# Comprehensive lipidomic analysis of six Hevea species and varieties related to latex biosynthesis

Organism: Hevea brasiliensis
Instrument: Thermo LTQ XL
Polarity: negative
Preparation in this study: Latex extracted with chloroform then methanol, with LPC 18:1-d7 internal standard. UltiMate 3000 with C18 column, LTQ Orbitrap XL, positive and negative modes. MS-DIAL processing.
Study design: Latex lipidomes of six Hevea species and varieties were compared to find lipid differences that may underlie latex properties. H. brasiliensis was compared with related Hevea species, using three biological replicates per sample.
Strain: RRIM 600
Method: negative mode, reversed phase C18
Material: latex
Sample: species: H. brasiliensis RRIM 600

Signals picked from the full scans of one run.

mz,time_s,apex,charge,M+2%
543.1,5,8.7e3,-,-
233.2,12,6.2e3,-,-
250.1,14,3.6e3,-,-
642.1,21,4.4e3,-,-
1262.7,23,2.8e3,-,-
1146.0,25,3.1e3,-,-
502.1,34,1.8e3,-,-
544.1,36,2.1e3,-,-
250.2,48,1.9e3,-,-
880.4,50,2.6e3,-,-
1262.7,51,2.5e3,-,-
502.1,53,2.0e3,-,-
543.1,56,7.8e3,-,-
211.0,56,3.5e3,-,-
250.1,60,2.7e3,-,-
1262.7,63,2.5e3,-,-
341.1,70,3.1e4,1,-
411.1,70,6.1e3,-,-
377.1,73,1.7e4,-,-
501.1,73,1.2e4,1,-
425.1,73,3.4e3,-,-
543.1,79,7.0e3,-,-
641.1,82,1.1e4,-,-
233.2,83,6.4e3,-,-
250.2,83,2.6e3,-,-
1146.0,84,2.7e3,-,-
211.0,87,2.3e3,-,-
1146.0,97,2.5e3,-,-
233.2,99,5.7e3,-,-
880.4,99,2.3e3,-,-
250.2,99,2.8e3,-,-
210.9,100,3.1e3,-,-
214.9,109,1.7e3,-,-
1262.7,111,2.7e3,-,-
425.1,119,3.1e3,-,-
249.1,120,1.4e4,-,-
1306.3,122,2.1e3,-,-
211.0,123,3.3e3,-,-
641.1,125,1.3e4,-,-
544.0,125,2.5e3,-,-
250.2,126,3.2e3,-,-
502.1,128,2.8e3,-,-
642.1,135,4.3e3,-,-
249.1,139,1.3e4,-,-
233.2,139,6.5e3,-,-
502.1,143,4.3e3,-,-
880.4,143,2.4e3,-,-
425.1,144,6.5e3,-,-
643.1,146,2.7e3,-,-
1262.7,146,1.8e3,-,-
219.7,146,1.6e3,-,-
501.1,149,1.1e4,-,-
214.9,152,2.6e3,-,-
249.1,152,1.3e4,-,-
233.1,152,6.0e3,-,-
1146.0,156,2.8e3,-,-
1190.6,159,2.1e3,-,-
233.2,163,6.5e3,-,-
544.1,166,2.9e3,-,-
250.1,167,2.4e3,-,-
219.8,169,2.5e3,-,-
501.2,171,2.3e3,-,-
538.1,171,2.1e3,-,-
529.2,174,4.3e3,-,-
1146.0,176,2.8e3,-,-
250.1,178,2.2e3,-,-
880.4,180,2.1e3,-,-
544.1,182,2.2e3,-,-
425.1,183,3.1e3,-,-
219.9,183,1.9e3,-,-
1190.6,184,2.0e3,-,-
1262.7,187,2.3e3,-,-
249.1,192,1.6e4,-,-
502.1,193,2.8e3,-,-
543.1,196,7.9e3,-,-
250.1,196,2.4e3,-,-
387.0,198,2.4e3,-,-
250.1,205,3.0e3,-,-
880.4,207,2.2e3,-,-
425.1,212,2.5e3,-,-
249.1,214,1.4e4,-,-
210.9,216,3.0e3,-,-
543.1,223,8.3e3,-,-
233.2,224,7.4e3,-,-
250.2,227,2.8e3,-,-
880.4,227,2.1e3,-,-
1106.1,228,3.0e3,-,-
502.1,237,2.5e3,-,-
641.1,245,1.2e4,-,-
250.2,248,2.7e3,-,-
880.4,250,2.3e3,-,-
1190.6,255,2.1e3,-,-
249.1,256,1.5e4,-,-
210.9,259,3.4e3,-,-
249.1,260,1.1e4,-,-
214.9,261,1.8e3,-,-
1106.1,261,2.7e3,-,-
543.1,264,7.3e3,-,-
880.4,269,2.3e3,-,-
250.1,270,2.5e3,-,-
